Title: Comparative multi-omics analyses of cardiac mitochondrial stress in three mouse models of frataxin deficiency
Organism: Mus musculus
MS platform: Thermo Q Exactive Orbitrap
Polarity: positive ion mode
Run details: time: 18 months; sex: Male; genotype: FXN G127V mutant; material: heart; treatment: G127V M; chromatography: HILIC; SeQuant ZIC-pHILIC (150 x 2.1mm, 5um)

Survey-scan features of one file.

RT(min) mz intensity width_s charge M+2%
6.68 169.061 2.6e4 17 - -
6.68 174.113 2.2e4 21 - -
6.71 141.066 1.0e5 24 - -
6.71 244.111 7.9e4 10 - -
6.71 176.139 7.8e4 32 - -
6.71 144.109 7.4e4 12 - -
6.71 176.092 6.0e4 55 - -
6.71 166.078 5.7e4 10 - -
6.71 250.080 5.5e4 17 - -
6.71 284.147 5.1e4 12 - -
6.71 256.097 4.4e4 10 - -
6.71 182.058 4.1e4 12 - -
6.71 172.119 3.7e4 10 - -
6.71 181.020 3.6e4 31 - -
6.71 144.111 3.4e4 12 - -
6.71 134.071 3.3e4 36 - -
6.71 330.091 3.3e4 6 - -
6.71 182.093 2.7e4 30 - -
6.71 208.082 2.6e4 12 - -
6.71 146.980 2.4e4 12 - -
6.71 229.136 2.4e4 9 - -
6.71 243.160 2.4e4 13 - -
6.71 165.102 2.4e4 23 - -
6.71 203.126 2.3e4 26 - -
6.73 194.102 1.6e5 9 - -
6.73 328.223 7.6e4 14 - -
6.73 164.092 7.5e4 15 - -
6.73 158.165 6.4e4 28 - -
6.73 223.008 3.4e4 15 - -
6.73 141.102 2.4e4 31 - -
6.73 165.066 2.3e4 12 - -
6.75 293.054 1.7e5 10 - -
6.75 255.091 8.3e4 12 - -
6.75 277.077 7.5e4 12 - -
6.75 103.054 7.3e4 12 - -
6.75 136.022 6.5e4 84 - -
6.75 334.081 6.5e4 9 - -
6.75 155.082 6.4e4 86 - -
6.75 398.112 4.3e4 6 - -
6.75 217.068 2.7e4 8 - -
6.75 151.050 2.6e4 30 - -
6.75 148.076 2.5e4 13 - -
6.77 210.050 2.4e5 15 - -
6.77 289.103 2.0e5 13 - -
6.77 118.065 2.0e5 13 - -
6.77 264.054 1.4e5 14 - -
6.77 124.024 1.3e5 76 - -
6.77 286.086 9.2e4 12 - -
6.77 190.086 7.6e4 14 - -
6.77 164.071 5.6e4 32 - -
6.77 245.060 4.2e4 9 - -
6.77 149.023 3.9e4 52 - -
6.77 167.055 3.9e4 20 - -
6.77 297.991 3.5e4 26 - -
6.77 156.102 2.9e4 42 - -
6.77 291.101 2.7e4 9 - -
6.77 107.070 2.7e4 37 - -
6.77 444.025 2.6e4 8 - -
6.77 209.078 2.6e4 17 - -
6.77 147.113 2.6e4 41 - -
6.77 178.035 2.5e4 9 - -
6.77 140.046 2.4e4 31 - -
6.77 208.025 2.3e4 12 - -
6.77 201.123 2.3e4 37 - -
6.77 172.133 2.3e4 30 - -
6.79 144.081 1.9e5 14 - -
6.79 311.085 1.4e5 10 1 -
6.79 305.081 8.5e4 12 - -
6.79 270.059 7.9e4 10 - -
6.79 185.092 6.6e4 15 - -
6.79 192.102 5.9e4 13 - -
6.79 248.077 5.4e4 9 - -
6.79 203.223 4.8e4 35 - -
6.79 369.112 4.5e4 8 - -
6.79 162.055 3.7e4 39 - -
6.79 96.056 2.3e4 23 - -
6.81 304.223 1.9e5 11 - -
6.81 207.113 1.7e5 14 1 -
6.81 116.107 1.1e5 38 - -
6.81 134.129 6.5e4 10 - -
6.81 100.112 6.4e4 25 - -
6.81 98.058 6.3e4 10 - -
6.81 391.094 5.9e4 8 - -
6.81 148.097 4.3e4 13 - -
6.81 183.025 3.8e4 21 - -
6.81 138.091 3.3e4 36 - -
6.81 226.073 3.2e4 13 - -
6.81 146.060 3.1e4 9 - -
6.81 114.070 3.0e4 10 - -
6.81 686.201 2.8e4 15 - -
6.81 196.035 2.6e4 6 - -
6.81 170.081 2.5e4 19 - -
6.81 147.076 2.5e4 9 - -
6.83 327.063 1.1e5 13 - -
6.83 149.060 9.9e4 15 - -
6.83 286.036 9.6e4 14 - -
6.83 239.019 8.9e4 19 - -
6.83 330.037 7.0e4 17 - -
6.83 368.039 5.9e4 13 - -
6.83 352.062 5.8e4 13 - -
